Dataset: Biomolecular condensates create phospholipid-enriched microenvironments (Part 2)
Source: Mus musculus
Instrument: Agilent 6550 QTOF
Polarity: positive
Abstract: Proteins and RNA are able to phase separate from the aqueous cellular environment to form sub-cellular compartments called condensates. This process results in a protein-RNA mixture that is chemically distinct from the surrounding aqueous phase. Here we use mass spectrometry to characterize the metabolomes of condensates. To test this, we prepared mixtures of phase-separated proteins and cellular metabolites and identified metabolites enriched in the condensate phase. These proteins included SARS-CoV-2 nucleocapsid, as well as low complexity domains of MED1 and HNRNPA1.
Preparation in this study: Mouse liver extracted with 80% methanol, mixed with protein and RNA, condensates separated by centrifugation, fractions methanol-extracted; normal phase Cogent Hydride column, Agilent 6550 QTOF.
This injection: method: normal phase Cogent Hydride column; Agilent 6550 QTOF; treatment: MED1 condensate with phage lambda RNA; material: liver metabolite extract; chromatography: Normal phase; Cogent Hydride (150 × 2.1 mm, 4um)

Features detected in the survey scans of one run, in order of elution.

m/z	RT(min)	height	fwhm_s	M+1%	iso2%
721.0	26.71	7.6e3	11	-	-
191.1	26.71	6.9e3	10	-	-
231.1	26.71	4.2e3	6	-	-
201.1	26.71	4.1e3	6	-	-
371.3	26.71	3.8e3	7	-	-
101.1	26.71	3.6e3	9	-	-
235.1	26.71	3.6e3	7	-	-
752.0	26.71	2.8e3	6	-	-
225.2	26.71	2.8e3	5	-	-
1069.1	26.71	2.6e3	5	-	-
373.3	26.71	2.4e3	6	-	-
359.3	26.71	2.4e3	5	-	-
699.1	26.73	2.7e4	14	22	29
462.1	26.73	1.6e4	5	-	-
247.1	26.73	1.1e4	9	-	-
1029.1	26.73	9.2e3	10	-	-
129.1	26.73	8.7e3	10	-	-
433.2	26.73	8.2e3	4	-	-
259.1	26.73	6.3e3	8	-	-
285.2	26.73	5.1e3	9	-	-
343.3	26.73	4.3e3	6	-	-
421.3	26.73	4.2e3	9	-	-
187.1	26.73	4.1e3	4	-	-
287.2	26.73	4.1e3	17	-	-
1031.1	26.73	3.3e3	7	-	-
714.0	26.75	4.2e3	7	-	-
217.1	26.75	3.9e3	20	-	-
350.2	26.76	2.7e4	7	-	-
991.1	26.76	1.6e4	13	-	-
683.1	26.76	1.4e4	15	-	-
449.3	26.76	1.4e4	19	-	-
215.2	26.76	6.1e3	10	-	-
190.1	26.78	8.3e3	6	-	-
199.2	26.80	7.1e3	10	-	-
279.2	26.83	8.5e3	8	-	-
46.1	26.84	1.0e4	14	-	-
663.1	26.86	1.3e4	18	-	-
306.1	26.88	1.1e4	11	-	-
347.0	26.93	1.0e4	19	-	-
225.1	26.94	1.4e4	26	-	-
227.2	26.98	1.2e4	16	-	-
190.1	27.04	1.2e4	10	-	-
420.3	27.06	1.4e4	24	-	-
190.1	27.11	1.4e4	5	-	-
317.1	27.14	1.7e4	40	-	-
342.2	27.26	1.5e4	33	-	-
317.1	27.27	2.9e4	45	-	-
222.1	27.31	2.5e4	105	-	-
149.0	27.31	1.7e4	35	-	-
325.2	27.36	1.6e4	36	-	-
317.1	27.37	3.0e4	15	-	-
149.0	27.51	1.8e4	8	-	-
190.1	27.59	1.8e4	5	-	-
173.1	27.61	2.0e4	77	-	-
638.1	27.90	1.8e4	9	-	-
190.1	27.92	1.8e4	14	-	-
261.1	28.20	2.0e4	114	-	-
190.1	28.68	2.1e4	18	-	-
